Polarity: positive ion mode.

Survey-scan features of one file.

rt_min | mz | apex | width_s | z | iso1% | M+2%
7.14 | 359.237 | 3.2e3 | 12 | - | - | -
7.14 | 516.382 | 2.8e3 | 16 | - | - | -
7.14 | 273.917 | 2.7e3 | 6 | - | - | -
7.15 | 572.369 | 3.7e3 | 7 | 1 | 35 | -
7.15 | 445.334 | 3.0e3 | 6 | - | - | -
7.15 | 412.777 | 2.8e3 | 76 | - | - | -
7.15 | 713.441 | 2.6e3 | 2 | - | - | -
7.15 | 403.281 | 2.4e3 | 2 | - | - | -
7.16 | 399.769 | 7.3e3 | 63 | 1 | 20 | -
7.16 | 437.191 | 4.2e3 | 4 | - | - | -
7.16 | 138.979 | 2.6e3 | 65 | - | - | -
7.16 | 317.209 | 2.5e3 | 14 | - | - | -
7.16 | 437.198 | 4.3e3 | 4 | - | - | -
7.16 | 601.518 | 2.6e3 | 21 | - | - | -
7.16 | 305.157 | 2.3e3 | 8 | - | - | -
7.17 | 706.524 | 5.3e3 | 4 | 1 | 46 | -
7.18 | 234.040 | 6.1e3 | 45 | 1 | 18 | -
7.18 | 400.273 | 3.5e3 | 4 | - | - | -
7.18 | 150.102 | 2.8e3 | 46 | - | - | -
7.18 | 365.139 | 2.3e3 | 5 | - | - | -
7.18 | 174.955 | 2.3e3 | 58 | - | - | -
7.18 | 184.001 | 5.6e3 | 16 | - | - | -
7.18 | 752.516 | 3.3e3 | 8 | - | - | -
7.18 | 359.243 | 3.3e3 | 3 | - | - | -
7.18 | 371.765 | 2.4e3 | 43 | - | - | -
7.19 | 485.113 | 4.0e3 | 3 | - | - | -
7.19 | 162.105 | 2.5e3 | 3 | - | - | -
7.20 | 234.037 | 5.5e3 | 2 | - | - | -
7.20 | 163.098 | 2.7e3 | 51 | - | - | -
7.20 | 284.910 | 2.6e3 | 6 | - | - | -
7.20 | 732.548 | 2.4e3 | 2 | - | - | -
7.20 | 471.137 | 2.9e3 | 2 | - | - | -
7.20 | 247.167 | 2.6e3 | 7 | - | - | -
7.20 | 236.073 | 2.6e3 | 2 | - | - | -
7.21 | 285.221 | 1.1e4 | 3 | 1 | 20 | -
7.21 | 371.265 | 5.1e3 | 39 | - | - | -
7.21 | 347.197 | 4.5e3 | 3 | - | - | -
7.21 | 409.165 | 4.4e3 | 3 | - | - | -
7.21 | 383.278 | 3.5e3 | 2 | - | - | -
7.21 | 267.210 | 3.2e3 | 3 | - | - | -
7.21 | 326.200 | 2.8e3 | 3 | - | - | -
7.21 | 327.203 | 2.4e3 | 3 | - | - | -
7.21 | 325.202 | 8.2e3 | 3 | - | - | -
7.22 | 388.391 | 6.3e3 | 3 | 1 | 26 | -
7.22 | 422.726 | 2.6e3 | 3 | - | - | -
7.22 | 261.643 | 5.5e3 | 3 | - | - | -
7.22 | 572.261 | 4.9e3 | 4 | - | - | -
7.22 | 746.572 | 3.3e3 | 8 | - | - | -
7.22 | 751.396 | 3.0e3 | 3 | - | - | -
7.22 | 479.240 | 2.9e3 | 3 | - | - | -
7.22 | 507.236 | 2.4e3 | 3 | - | - | -
7.23 | 735.418 | 1.4e4 | 2 | 1 | 36 | 15
7.23 | 780.550 | 1.2e4 | 3 | 1 | 46 | -
7.23 | 445.267 | 1.2e4 | 3 | 1 | 21 | -
7.23 | 484.248 | 9.6e3 | 3 | - | - | -
7.23 | 550.281 | 8.8e3 | 3 | - | - | -
7.23 | 534.302 | 6.3e3 | 4 | 1 | 37 | 23
7.23 | 392.289 | 6.1e3 | 3 | - | - | -
7.23 | 463.261 | 4.6e3 | 6 | - | - | -
7.23 | 969.596 | 4.2e3 | 2 | 1 | 46 | -
7.23 | 282.638 | 3.5e3 | 3 | - | - | -
7.23 | 488.538 | 3.3e3 | 2 | - | - | -
7.23 | 477.310 | 3.3e3 | 2 | 2 | 48 | -
7.23 | 244.654 | 3.2e3 | 3 | - | - | -
7.23 | 604.203 | 2.8e3 | 3 | - | - | -
7.23 | 589.249 | 2.8e3 | 4 | - | - | -
7.23 | 283.141 | 2.7e3 | 3 | - | - | -
7.23 | 835.663 | 2.7e3 | 3 | 1 | 58 | -
7.23 | 812.607 | 2.4e3 | 6 | - | - | -
7.23 | 262.630 | 2.3e3 | 2 | - | - | -
7.24 | 312.325 | 7.9e3 | 3 | - | - | -
7.24 | 448.318 | 7.5e3 | 3 | - | - | -
7.24 | 502.261 | 6.6e3 | 3 | 1 | 19 | -
7.24 | 567.271 | 6.0e3 | 4 | 1 | 30 | -
7.24 | 806.563 | 5.5e3 | 3 | - | - | -
7.24 | 867.542 | 5.3e3 | 3 | 1 | 44 | -
7.24 | 282.143 | 4.4e3 | 3 | - | - | -
7.24 | 832.584 | 3.6e3 | 3 | 1 | 41 | 45
7.24 | 271.613 | 3.4e3 | 4 | - | - | -
7.24 | 798.541 | 3.1e3 | 3 | - | - | -
7.24 | 244.651 | 2.9e3 | 2 | - | - | -
7.24 | 506.293 | 2.9e3 | 2 | - | - | -
7.24 | 530.360 | 5.8e3 | 3 | 1 | 27 | -
7.24 | 274.168 | 3.0e3 | 3 | - | - | -
7.24 | 713.438 | 2.6e3 | 4 | - | - | -
7.26 | 124.957 | 2.7e3 | 3 | - | - | -
7.26 | 564.262 | 2.7e3 | 8 | - | - | -
7.27 | 341.304 | 4.4e3 | 14 | - | - | -
7.27 | 548.295 | 4.9e3 | 10 | - | - | -
7.27 | 374.300 | 2.7e3 | 5 | - | - | -
7.27 | 255.942 | 2.6e3 | 8 | - | - | -
7.28 | 163.095 | 2.7e3 | 3 | - | - | -
7.28 | 100.956 | 6.8e3 | 83 | - | - | -
7.28 | 230.138 | 2.3e3 | 3 | - | - | -
7.29 | 279.233 | 6.9e3 | 3 | - | - | -
7.29 | 762.589 | 3.9e3 | 17 | - | - | -
7.29 | 359.245 | 3.5e3 | 3 | 1 | 27 | -
7.29 | 560.409 | 3.0e3 | 18 | - | - | -
7.29 | 255.945 | 2.4e3 | 7 | - | - | -
7.30 | 273.917 | 2.6e3 | 10 | - | - | -
7.30 | 273.152 | 2.5e3 | 9 | - | - | -
7.30 | 445.339 | 3.0e3 | 2 | - | - | -
7.31 | 450.293 | 5.5e3 | 8 | - | - | -
7.31 | 746.578 | 3.7e3 | 4 | - | - | -
7.31 | 570.454 | 2.6e3 | 5 | - | - | -
7.31 | 514.330 | 3.8e3 | 3 | - | - | -
7.32 | 340.393 | 5.4e3 | 4 | - | - | -
7.32 | 516.389 | 3.4e3 | 12 | - | - | -
7.32 | 515.359 | 3.0e3 | 15 | - | - | -
7.33 | 606.557 | 3.5e3 | 9 | - | - | -
7.33 | 263.237 | 5.0e3 | 3 | - | - | -
7.33 | 377.268 | 4.9e3 | 3 | 1 | 29 | -
7.33 | 337.272 | 4.1e3 | 3 | - | - | -
7.33 | 284.910 | 3.4e3 | 6 | - | - | -
7.33 | 439.235 | 3.3e3 | 3 | - | - | -
7.33 | 526.427 | 2.9e3 | 7 | 1 | 26 | -
7.33 | 482.400 | 2.4e3 | 7 | - | - | -
7.33 | 245.224 | 2.3e3 | 3 | - | - | -
7.34 | 355.282 | 4.2e3 | 9 | - | - | -
7.34 | 201.974 | 3.5e3 | 57 | - | - | -
7.34 | 230.141 | 2.4e3 | 4 | - | - | -
7.34 | 482.407 | 2.3e3 | 5 | - | - | -
7.36 | 311.254 | 4.2e3 | 7 | - | - | -
7.36 | 317.211 | 2.5e3 | 3 | - | - | -
7.37 | 354.283 | 4.9e3 | 40 | - | - | -
7.37 | 582.368 | 3.3e3 | 34 | - | - | -
7.37 | 266.935 | 2.3e3 | 4 | - | - | -
7.38 | 317.205 | 2.4e3 | 20 | - | - | -
7.38 | 365.133 | 2.5e3 | 17 | - | - | -
7.39 | 538.343 | 4.4e3 | 20 | - | - | -
7.39 | 305.156 | 2.8e3 | 14 | - | - | -
7.39 | 124.964 | 2.6e3 | 3 | - | - | -
7.39 | 371.765 | 2.3e3 | 23 | - | - | -
7.41 | 478.328 | 5.1e3 | 31 | - | - | -
7.41 | 461.284 | 3.1e3 | 7 | - | - | -
7.41 | 247.167 | 2.4e3 | 7 | - | - | -
7.41 | 142.980 | 7.8e3 | 10 | - | - | -
7.41 | 735.420 | 7.5e3 | 3 | 1 | 44 | 14
7.41 | 496.336 | 4.7e3 | 3 | - | - | -
7.41 | 606.560 | 3.4e3 | 2 | - | - | -
7.41 | 236.070 | 3.3e3 | 7 | - | - | -
7.42 | 383.203 | 3.9e3 | 12 | - | - | -
7.42 | 472.359 | 5.9e3 | 31 | - | - | -
7.42 | 133.063 | 4.3e3 | 117 | - | - | -
7.42 | 514.321 | 3.8e3 | 4 | - | - | -
7.42 | 629.547 | 3.4e3 | 32 | - | - | -
7.43 | 359.237 | 4.2e3 | 12 | - | - | -
7.43 | 365.139 | 2.4e3 | 3 | - | - | -
7.43 | 261.130 | 7.0e3 | 20 | - | - | -
7.43 | 165.112 | 2.7e3 | 17 | - | - | -
7.44 | 559.383 | 2.3e3 | 27 | - | - | -
7.44 | 752.521 | 3.9e3 | 10 | - | - | -
7.44 | 534.390 | 2.3e3 | 13 | - | - | -
7.44 | 177.111 | 2.3e3 | 4 | - | - | -
7.46 | 384.306 | 3.2e3 | 19 | - | - | -
7.46 | 497.153 | 2.3e3 | 4 | - | - | -
7.46 | 293.224 | 7.7e3 | 3 | 1 | 27 | -
7.46 | 628.541 | 4.8e3 | 6 | - | - | -
7.46 | 453.156 | 4.1e3 | 4 | - | - | -
7.46 | 526.314 | 3.9e3 | 9 | - | - | -
7.46 | 259.166 | 3.2e3 | 3 | - | - | -
7.46 | 781.546 | 3.2e3 | 5 | - | - | -
7.46 | 269.224 | 3.0e3 | 2 | - | - | -
7.46 | 417.258 | 2.5e3 | 4 | - | - | -
7.46 | 518.361 | 2.5e3 | 4 | - | - | -
7.47 | 435.181 | 8.0e3 | 3 | 1 | 24 | -
7.47 | 383.164 | 7.0e3 | 2 | 1 | 24 | -
7.47 | 746.574 | 4.7e3 | 8 | - | - | -
7.47 | 247.167 | 4.2e3 | 10 | - | - | -
7.47 | 601.514 | 3.2e3 | 3 | - | - | -
7.47 | 717.416 | 3.0e3 | 2 | 1 | 44 | -
7.47 | 389.171 | 2.9e3 | 2 | - | - | -
7.47 | 124.958 | 2.8e3 | 3 | - | - | -
7.47 | 382.165 | 2.7e3 | 3 | - | - | -
7.47 | 626.394 | 2.7e3 | 23 | - | - | -
7.47 | 115.053 | 2.7e3 | 3 | - | - | -
7.47 | 128.061 | 2.6e3 | 1 | - | - | -
7.47 | 832.583 | 2.5e3 | 4 | - | - | -
7.47 | 467.117 | 2.3e3 | 3 | - | - | -
7.47 | 480.344 | 3.8e3 | 4 | - | - | -
7.47 | 419.201 | 2.5e3 | 4 | - | - | -
7.47 | 727.565 | 2.3e3 | 5 | - | - | -
7.47 | 441.201 | 2.3e3 | 3 | - | - | -
7.48 | 629.553 | 3.4e3 | 2 | - | - | -
7.48 | 218.148 | 3.3e3 | 4 | - | - | -
7.48 | 713.444 | 3.2e3 | 19 | - | - | -
7.48 | 399.255 | 2.2e3 | 4 | - | - | -
7.49 | 679.421 | 2.3e3 | 3 | - | - | -
7.49 | 909.534 | 2.8e3 | 3 | - | - | -
7.50 | 166.102 | 4.0e3 | 3 | - | - | -
7.50 | 220.023 | 2.5e3 | 10 | - | - | -
7.50 | 606.552 | 4.4e3 | 16 | - | - | -
7.50 | 560.408 | 3.6e3 | 8 | - | - | -
7.50 | 365.133 | 2.4e3 | 6 | - | - | -
7.51 | 256.264 | 1.2e4 | 5 | - | - | -
7.51 | 241.885 | 8.0e3 | 3 | - | - | -
7.51 | 77.038 | 6.0e3 | 2 | - | - | -
7.51 | 255.946 | 5.9e3 | 2 | - | - | -
7.51 | 362.238 | 4.2e3 | 6 | - | - | -
7.51 | 243.883 | 2.6e3 | 17 | - | - | -
7.51 | 339.292 | 2.6e3 | 4 | - | - | -
7.51 | 414.268 | 2.4e3 | 4 | - | - | -
7.52 | 605.549 | 9.5e3 | 163 | - | - | -
7.52 | 752.527 | 4.3e3 | 3 | 1 | 41 | -
7.52 | 359.241 | 4.2e3 | 8 | - | - | -
7.52 | 601.517 | 3.8e3 | 12 | 1 | 42 | -
7.52 | 355.284 | 2.3e3 | 17 | - | - | -
7.52 | 451.101 | 2.3e3 | 4 | - | - | -
7.52 | 627.534 | 1.2e4 | 74 | - | - | -
7.52 | 745.559 | 4.1e3 | 20 | - | - | -
7.52 | 383.202 | 4.0e3 | 4 | - | - | -
7.52 | 909.545 | 3.7e3 | 26 | - | - | -
7.52 | 236.073 | 3.3e3 | 6 | - | - | -
7.52 | 373.229 | 3.1e3 | 2 | - | - | -
7.52 | 287.166 | 2.4e3 | 4 | - | - | -
7.52 | 365.141 | 2.3e3 | 3 | - | - | -
7.53 | 746.577 | 5.5e3 | 1 | - | - | -
7.53 | 768.553 | 2.5e3 | 2 | - | - | -
7.53 | 599.501 | 2.4e3 | 8 | 1 | 50 | -
7.54 | 343.286 | 6.4e3 | 19 | - | - | -
7.54 | 182.961 | 4.6e3 | 104 | - | - | -
7.54 | 305.156 | 2.9e3 | 3 | - | - | -
7.54 | 378.297 | 8.8e3 | 6 | - | - | -
7.54 | 352.179 | 3.6e3 | 3 | - | - | -
7.54 | 177.111 | 2.3e3 | 5 | - | - | -
7.55 | 311.152 | 3.1e3 | 1 | - | - | -
7.55 | 219.210 | 2.5e3 | 3 | - | - | -
7.55 | 559.383 | 2.4e3 | 10 | - | - | -
7.55 | 237.219 | 7.2e3 | 3 | - | - | -
7.55 | 560.415 | 3.4e3 | 3 | - | - | -
7.56 | 189.113 | 2.9e3 | 60 | - | - | -
7.56 | 474.191 | 1.1e4 | 3 | 1 | 23 | -
7.56 | 720.042 | 8.9e3 | 1 | - | - | -
7.56 | 735.671 | 8.3e3 | 2 | - | - | -
7.56 | 368.198 | 6.0e3 | 2 | 2 | 51 | -
7.56 | 377.187 | 4.2e3 | 3 | 2 | 40 | -
7.56 | 308.135 | 2.7e3 | 2 | - | - | -
7.56 | 137.106 | 2.3e3 | 28 | - | - | -
7.57 | 455.180 | 4.0e3 | 3 | - | - | -
7.57 | 804.398 | 2.6e3 | 3 | - | - | -
7.57 | 159.076 | 2.5e3 | 1 | - | - | -
7.58 | 745.557 | 4.4e3 | 7 | - | - | -
7.58 | 741.403 | 9.6e3 | 2 | - | - | -
7.58 | 261.130 | 7.7e3 | 10 | - | - | -
7.58 | 633.517 | 5.1e3 | 3 | 1 | 38 | -
7.58 | 218.151 | 4.0e3 | 16 | - | - | -
7.58 | 484.474 | 3.6e3 | 2 | - | - | -
7.58 | 358.163 | 3.6e3 | 3 | - | - | -
7.58 | 223.170 | 3.4e3 | 2 | - | - | -
7.58 | 209.156 | 2.3e3 | 2 | - | - | -
7.59 | 669.417 | 1.4e4 | 4 | 1 | 34 | 10
7.59 | 687.389 | 9.6e3 | 2 | 1 | 40 | 42
7.59 | 577.519 | 9.4e3 | 67 | - | - | -
7.59 | 832.580 | 8.9e3 | 3 | 1 | 41 | -
7.59 | 207.137 | 6.6e3 | 3 | 1 | 17 | -
7.59 | 733.380 | 6.3e3 | 3 | 1 | 40 | -
7.59 | 850.549 | 5.9e3 | 2 | - | - | -
7.59 | 813.683 | 5.8e3 | 51 | - | - | -
7.59 | 365.160 | 5.4e3 | 3 | - | - | -
7.59 | 575.504 | 4.5e3 | 33 | - | - | -
7.59 | 417.199 | 4.4e3 | 3 | - | - | -
7.59 | 128.061 | 3.5e3 | 3 | - | - | -
7.59 | 115.053 | 3.3e3 | 3 | - | - | -
7.59 | 177.164 | 3.0e3 | 2 | - | - | -
7.59 | 769.580 | 2.9e3 | 4 | - | - | -
7.59 | 249.185 | 2.9e3 | 3 | - | - | -
7.59 | 428.175 | 2.8e3 | 3 | - | - | -
7.59 | 121.100 | 2.6e3 | 3 | - | - | -
7.59 | 131.085 | 2.6e3 | 3 | - | - | -
7.59 | 167.105 | 2.5e3 | 3 | - | - | -
7.59 | 443.121 | 2.5e3 | 3 | 1 | 43 | -
7.59 | 740.507 | 2.5e3 | 3 | - | - | -
7.59 | 705.585 | 1.0e4 | 50 | - | - | -
7.59 | 411.181 | 8.2e3 | 4 | - | - | -
7.59 | 754.536 | 6.0e3 | 3 | - | - | -
7.59 | 812.609 | 5.3e3 | 21 | - | - | -
7.59 | 804.549 | 4.8e3 | 3 | - | - | -
7.59 | 675.431 | 4.5e3 | 2 | 1 | 41 | -
7.59 | 756.540 | 4.3e3 | 3 | - | - | -
7.59 | 629.546 | 3.7e3 | 9 | - | - | -
7.59 | 429.156 | 3.6e3 | 3 | - | - | -
7.59 | 203.181 | 3.3e3 | 3 | - | - | -
7.59 | 245.224 | 3.0e3 | 3 | - | - | -
7.59 | 135.116 | 2.9e3 | 4 | - | - | -
7.59 | 485.188 | 2.6e3 | 3 | - | - | -
7.59 | 191.178 | 2.4e3 | 3 | - | - | -
7.59 | 755.375 | 2.4e3 | 3 | - | - | -
7.60 | 746.593 | 6.5e3 | 3 | - | - | -
7.60 | 718.538 | 5.2e3 | 25 | - | - | -
7.61 | 480.345 | 1.4e4 | 3 | 1 | 25 | -
7.61 | 628.535 | 4.8e3 | 46 | - | - | -
7.61 | 502.333 | 3.1e3 | 4 | - | - | -
7.61 | 171.144 | 2.7e3 | 2 | - | - | -
7.62 | 313.272 | 2.4e3 | 2 | - | - | -
7.62 | 354.282 | 5.2e3 | 15 | - | - | -
7.62 | 752.523 | 4.2e3 | 5 | - | - | -
7.62 | 448.364 | 3.6e3 | 3 | - | - | -
7.63 | 230.138 | 2.7e3 | 4 | - | - | -
7.65 | 111.091 | 3.4e3 | 29 | - | - | -
7.65 | 421.238 | 2.3e3 | 3 | - | - | -
7.66 | 709.496 | 5.3e3 | 5 | - | - | -
7.66 | 560.416 | 3.4e3 | 7 | - | - | -
7.66 | 604.537 | 5.6e3 | 26 | - | - | -
7.66 | 369.208 | 3.8e3 | 3 | - | - | -
7.66 | 559.388 | 2.6e3 | 3 | - | - | -
7.66 | 137.105 | 2.3e3 | 8 | - | - | -
7.67 | 629.552 | 3.5e3 | 3 | - | - | -
7.67 | 343.286 | 7.2e3 | 26 | 2 | 48 | -
7.67 | 546.486 | 6.0e3 | 4 | 1 | 36 | -
7.67 | 375.225 | 3.9e3 | 3 | - | - | -
7.68 | 375.229 | 4.6e3 | 3 | - | - | -
7.68 | 565.313 | 2.9e3 | 15 | - | - | -
7.68 | 387.181 | 7.3e3 | 5 | - | - | -
7.69 | 834.596 | 5.6e3 | 3 | - | - | -
7.69 | 344.240 | 5.3e3 | 4 | 1 | 26 | -
7.69 | 713.444 | 4.3e3 | 16 | - | - | -
7.69 | 341.160 | 3.8e3 | 3 | - | - | -
7.69 | 578.522 | 3.8e3 | 53 | - | - | -
7.69 | 414.271 | 3.4e3 | 21 | - | - | -
7.69 | 848.535 | 3.4e3 | 2 | - | - | -
7.69 | 723.495 | 3.2e3 | 13 | - | - | -
7.69 | 161.131 | 2.8e3 | 3 | - | - | -
7.69 | 707.375 | 2.8e3 | 3 | - | - | -
7.69 | 265.250 | 2.7e3 | 6 | - | - | -
7.69 | 836.663 | 2.6e3 | 16 | 1 | 47 | -
7.69 | 641.372 | 2.5e3 | 4 | - | - | -
7.69 | 335.166 | 1.0e4 | 3 | 1 | 24 | -
7.69 | 850.556 | 8.9e3 | 2 | 1 | 43 | -
7.69 | 768.569 | 8.6e3 | 3 | 1 | 44 | -
7.69 | 807.569 | 7.0e3 | 3 | - | - | -
7.69 | 804.549 | 6.5e3 | 3 | 1 | 36 | -
7.69 | 393.202 | 5.1e3 | 3 | - | - | -
7.69 | 360.220 | 4.8e3 | 2 | - | - | -
7.69 | 798.540 | 4.7e3 | 6 | 1 | 24 | -
7.69 | 833.581 | 4.6e3 | 3 | - | - | -
7.69 | 133.063 | 3.9e3 | 16 | - | - | -
7.69 | 728.563 | 3.3e3 | 6 | - | - | -
7.69 | 220.023 | 2.9e3 | 3 | - | - | -
7.69 | 461.187 | 2.8e3 | 2 | - | - | -
7.69 | 770.582 | 2.7e3 | 3 | - | - | -
7.69 | 876.572 | 2.7e3 | 3 | - | - | -
7.69 | 421.238 | 2.5e3 | 5 | - | - | -
7.69 | 179.141 | 2.4e3 | 3 | - | - | -
7.69 | 207.173 | 2.3e3 | 2 | - | - | -
7.70 | 639.390 | 4.3e3 | 3 | 1 | 44 | -
7.70 | 796.591 | 4.0e3 | 4 | - | - | -
7.70 | 360.225 | 4.0e3 | 3 | - | - | -
7.70 | 790.555 | 4.0e3 | 167 | 1 | 30 | -
7.70 | 740.525 | 3.3e3 | 8 | - | - | -
7.70 | 625.519 | 2.7e3 | 48 | - | - | -
7.70 | 623.314 | 6.0e3 | 18 | 1 | 31 | -
7.70 | 583.324 | 4.0e3 | 13 | 1 | 32 | -
7.70 | 909.538 | 3.7e3 | 11 | - | - | -
7.70 | 601.521 | 3.5e3 | 3 | 1 | 46 | -
7.71 | 599.504 | 2.6e3 | 23 | - | - | -
7.71 | 746.573 | 7.3e3 | 7 | - | - | -
7.71 | 111.020 | 3.1e3 | 2 | - | - | -
7.72 | 745.564 | 4.5e3 | 12 | - | - | -
7.72 | 606.554 | 3.8e3 | 30 | 1 | 21 | -
7.73 | 399.254 | 3.0e3 | 22 | - | - | -
7.73 | 762.599 | 8.7e3 | 3 | - | - | -
7.73 | 752.534 | 5.0e3 | 9 | 1 | 35 | -
7.73 | 236.070 | 4.1e3 | 6 | - | - | -
7.74 | 313.273 | 1.3e4 | 3 | 1 | 19 | -
7.74 | 515.357 | 3.8e3 | 58 | - | - | -
7.74 | 384.304 | 3.6e3 | 2 | - | - | -
7.74 | 746.581 | 6.4e3 | 2 | - | - | -
7.74 | 604.537 | 5.3e3 | 15 | - | - | -
7.74 | 308.295 | 2.3e3 | 3 | - | - | -
7.75 | 220.023 | 3.5e3 | 3 | - | - | -
7.75 | 629.548 | 3.3e3 | 14 | - | - | -
7.77 | 362.241 | 4.0e3 | 9 | - | - | -
7.77 | 709.491 | 5.2e3 | 18 | - | - | -
7.77 | 284.910 | 4.1e3 | 27 | - | - | -
7.77 | 243.883 | 2.4e3 | 26 | - | - | -
7.78 | 229.142 | 7.6e3 | 3 | - | - | -
7.78 | 245.102 | 2.6e3 | 3 | - | - | -
7.78 | 554.314 | 4.0e3 | 4 | - | - | -
7.78 | 218.148 | 3.3e3 | 2 | - | - | -
7.78 | 673.389 | 2.7e3 | 4 | - | - | -
7.79 | 492.345 | 3.3e3 | 3 | - | - | -
7.79 | 369.344 | 2.5e3 | 3 | - | - | -
7.79 | 517.386 | 2.4e3 | 4 | - | - | -
7.79 | 239.149 | 2.3e3 | 6 | - | - | -
7.80 | 210.127 | 3.1e3 | 2 | - | - | -
7.80 | 301.181 | 3.0e3 | 13 | - | - | -
7.80 | 559.131 | 4.0e3 | 3 | 1 | 53 | -
7.80 | 305.159 | 3.7e3 | 4 | - | - | -
7.80 | 574.384 | 3.0e3 | 4 | - | - | -
7.80 | 421.238 | 2.6e3 | 5 | - | - | -
7.81 | 552.403 | 6.3e3 | 4 | - | - | -
7.81 | 383.206 | 5.3e3 | 4 | - | - | -
7.81 | 104.106 | 3.1e3 | 21 | - | - | -
7.81 | 124.962 | 2.3e3 | 29 | - | - | -
7.82 | 230.138 | 3.4e3 | 4 | - | - | -
7.82 | 331.262 | 2.9e3 | 2 | - | - | -
7.82 | 559.382 | 2.8e3 | 12 | - | - | -
7.82 | 718.538 | 5.6e3 | 7 | 1 | 43 | -
7.83 | 339.288 | 8.4e3 | 4 | 1 | 25 | -
7.83 | 379.282 | 5.1e3 | 3 | - | - | -
